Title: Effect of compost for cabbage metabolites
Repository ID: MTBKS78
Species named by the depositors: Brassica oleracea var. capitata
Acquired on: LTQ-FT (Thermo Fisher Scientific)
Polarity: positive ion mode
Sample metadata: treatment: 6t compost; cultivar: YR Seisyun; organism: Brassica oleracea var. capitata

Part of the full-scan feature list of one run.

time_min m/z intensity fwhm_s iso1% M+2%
45.53 609.238 1.0e4 55 - -
45.53 561.860 9.4e3 88 - -
45.53 717.470 6.6e3 14 - -
45.53 376.052 6.6e3 35 - -
45.56 382.029 2.8e4 16 - -
45.56 696.468 1.1e4 87 - -
45.59 617.514 1.6e4 41 - -
45.59 716.584 9.5e3 57 - -
45.59 1123.796 8.1e3 16 - -
45.59 379.047 6.8e3 26 - -
45.63 327.271 2.2e4 14 - -
45.63 1123.534 8.9e3 85 - -
45.63 579.344 8.0e3 12 - -
45.66 1118.653 2.0e4 28 - -
45.66 378.048 8.4e3 14 - -
45.66 1125.761 8.3e3 18 - -
45.69 833.500 2.0e4 14 - -
45.69 716.553 1.3e4 41 - -
45.69 1118.763 1.1e4 51 - -
45.69 696.445 1.1e4 10 - -
45.69 565.350 1.0e4 31 - -
45.69 811.906 9.8e3 14 - -
45.69 717.537 9.7e3 12 - -
45.72 726.443 7.2e3 10 - -
45.76 381.035 3.7e4 10 - -
45.76 641.271 1.3e4 51 - -
45.76 775.520 8.0e3 18 - -
45.79 308.000 3.0e4 27 - -
45.79 345.282 1.4e4 59 - -
45.79 718.573 1.4e4 55 - -
45.79 726.345 1.3e4 14 - -
45.79 389.112 1.3e4 12 - -
45.79 269.815 1.2e4 14 - -
45.79 716.509 7.4e3 20 - -
45.83 540.928 8.4e3 103 - -
45.86 537.149 1.5e4 99 - -
45.89 309.997 2.4e4 25 - -
45.89 327.271 2.3e4 22 - -
45.89 740.522 1.9e4 69 - -
45.92 266.232 2.6e4 21 - -
45.92 188.019 2.6e4 67 - -
45.92 189.019 1.3e4 12 - -
45.92 697.479 1.1e4 14 - -
45.92 1101.635 1.0e4 10 - -
45.96 1123.716 3.2e4 188 - -
45.96 378.019 1.2e4 28 - -
45.96 379.043 1.1e4 13 - -
45.99 958.646 1.0e4 62 - -
45.99 835.524 8.0e3 10 - -
45.99 955.664 7.2e3 11 - -
46.02 189.017 1.6e4 30 - -
46.02 235.174 1.2e4 23 - -
46.02 851.548 8.6e3 13 - -
46.02 189.020 7.3e3 11 - -
46.02 708.438 6.8e3 9 - -
46.02 266.228 6.7e3 14 - -
46.05 1219.781 8.7e3 15 - -
46.08 610.296 1.5e4 15 - -
46.08 338.341 1.2e4 46 - -
46.08 540.604 1.2e4 15 - -
46.11 718.547 1.6e4 32 - -
46.11 610.274 1.4e4 30 - -
46.15 519.139 7.3e3 15 - -
46.15 311.995 6.8e3 13 - -
46.18 1065.636 9.8e3 15 - -
46.18 541.613 9.6e3 28 - -
46.18 377.047 9.3e3 38 - -
46.21 756.554 3.9e4 139 - -
46.21 658.415 2.0e4 11 - -
46.21 223.532 8.3e3 15 - -
46.24 309.997 2.3e4 19 - -
46.24 188.017 2.3e4 96 - -
46.24 725.474 1.0e4 47 - -
46.24 756.516 9.8e3 52 - -
46.24 709.471 8.7e3 26 - -
46.24 579.342 6.8e3 25 - -
46.27 726.376 1.3e4 15 - -
46.27 1134.745 1.2e4 45 - -
46.27 1120.645 9.2e3 13 - -
46.30 397.383 1.1e4 46 - -
46.30 1101.768 9.8e3 44 - -
46.30 304.646 8.2e3 42 - -
46.30 559.363 7.8e3 19 - -
46.33 117.589 1.3e4 38 - -
46.33 707.442 9.6e3 15 - -
46.33 684.468 8.6e3 15 - -
46.33 741.525 7.6e3 15 - -
46.36 811.920 2.8e4 101 - -
46.36 235.185 1.1e4 36 - -
46.36 389.111 9.7e3 22 - -
46.40 189.018 1.4e4 13 - -
46.40 1125.726 9.0e3 9 - -
46.43 633.375 1.2e4 11 - -
46.43 376.021 1.0e4 26 - -
46.43 810.454 7.7e3 34 - -
46.46 308.000 2.8e4 28 - -
46.46 818.913 1.6e4 11 - -
46.46 189.015 1.4e4 24 - -
46.46 223.533 9.2e3 20 - -
46.49 900.533 1.7e4 19 - -
46.49 359.740 8.9e3 15 - -
46.52 309.997 2.3e4 15 - -
46.52 359.749 1.3e4 59 - -
46.55 757.558 2.6e4 85 - -
46.55 482.324 1.1e4 9 - -
46.55 311.994 8.7e3 26 - -
46.55 733.465 6.9e3 13 - -
46.55 597.395 6.8e3 15 - -
46.58 235.157 7.3e3 17 - -
46.61 188.018 2.6e4 36 - -
46.61 810.437 1.3e4 43 - -
46.61 378.018 1.2e4 72 - -
46.61 1084.685 8.4e3 18 - -
46.64 537.149 1.9e4 147 - -
46.64 573.487 1.1e4 46 - -
46.64 705.450 9.5e3 25 - -
46.67 683.465 1.1e4 29 - -
46.67 117.590 9.2e3 30 - -
46.67 610.211 6.7e3 31 - -
46.70 188.019 2.4e4 27 - -
46.70 253.086 1.3e4 18 - -
46.70 1315.737 1.0e4 13 - -
46.70 810.453 9.2e3 12 - -
46.73 382.029 3.0e4 40 - -
46.73 309.997 2.3e4 9 - -
46.73 541.614 1.3e4 22 - -
46.73 117.591 9.6e3 29 - -
46.73 1140.578 9.0e3 60 - -
46.76 1123.715 3.5e4 34 - -
46.76 327.271 2.5e4 27 - -
46.76 338.342 2.5e4 36 37 -
46.76 376.021 1.2e4 14 - -
46.76 1123.536 9.6e3 52 - -
46.79 1316.739 1.0e4 21 - -
46.82 469.353 3.4e4 79 - -
46.82 551.853 2.3e4 27 - -
46.82 378.019 1.2e4 12 - -
46.82 707.480 1.1e4 16 - -
46.82 304.646 8.6e3 24 - -
46.85 382.029 2.8e4 7 - -
46.85 493.117 2.2e4 162 - -
46.85 376.021 1.4e4 11 - -
46.85 377.046 1.1e4 43 - -
46.85 1118.764 9.8e3 43 - -
46.88 541.281 3.1e4 50 - -
46.88 266.232 2.0e4 23 - -
46.88 223.534 1.2e4 27 - -
46.88 726.390 9.9e3 21 - -
46.88 379.047 7.4e3 18 - -
46.91 609.270 3.5e4 157 - -
46.91 327.271 2.3e4 16 - -
46.91 641.381 1.2e4 34 - -
46.91 851.548 1.1e4 23 - -
46.91 726.441 1.1e4 16 - -
46.91 611.168 9.9e3 28 - -
46.91 405.447 7.8e3 20 - -
46.91 756.517 7.4e3 14 - -
46.91 562.328 7.3e3 45 - -
46.94 311.994 1.1e4 14 - -
46.94 1125.725 1.0e4 12 - -
46.94 1139.730 7.8e3 23 - -
47.00 235.165 1.9e4 48 - -
47.00 1102.619 9.8e3 60 - -
47.03 561.818 1.5e4 54 - -
47.03 519.138 6.9e3 11 - -
47.06 539.627 1.3e4 14 - -
47.06 405.196 9.9e3 87 - -
47.09 725.495 2.4e4 175 - -
47.09 117.590 1.1e4 42 - -
47.09 653.381 1.0e4 23 - -
47.12 308.000 3.3e4 14 - -
47.12 188.019 2.7e4 35 - -
47.15 188.017 2.5e4 45 - -
47.15 189.018 1.7e4 48 - -
47.15 189.015 1.6e4 39 - -
47.15 630.191 1.5e4 26 - -
47.18 380.039 2.5e4 32 - -
47.18 266.232 2.4e4 18 - -
47.18 610.272 1.5e4 16 - -
47.18 1101.766 8.7e3 14 - -
47.18 405.196 7.0e3 30 - -
47.21 810.939 1.4e4 81 - -
47.24 1495.780 1.9e4 252 - -
47.24 470.356 1.9e4 18 - -
47.24 345.282 1.9e4 63 - -
47.24 249.206 1.6e4 151 - -
47.24 621.271 1.1e4 34 - -
47.24 1134.746 1.0e4 7 - -
47.24 1140.568 7.6e3 21 - -
47.26 555.175 2.7e4 127 - -
47.26 1219.778 1.4e4 49 - -
47.26 376.022 1.1e4 21 - -
47.26 117.591 7.1e3 9 - -
47.29 810.453 9.4e3 14 66 -
47.32 188.019 2.4e4 24 - -
47.32 236.186 1.7e4 21 - -
47.35 327.271 2.9e4 18 - -
47.35 493.117 2.8e4 88 - -
47.35 671.464 1.2e4 33 - -
47.38 380.040 2.0e4 16 - -
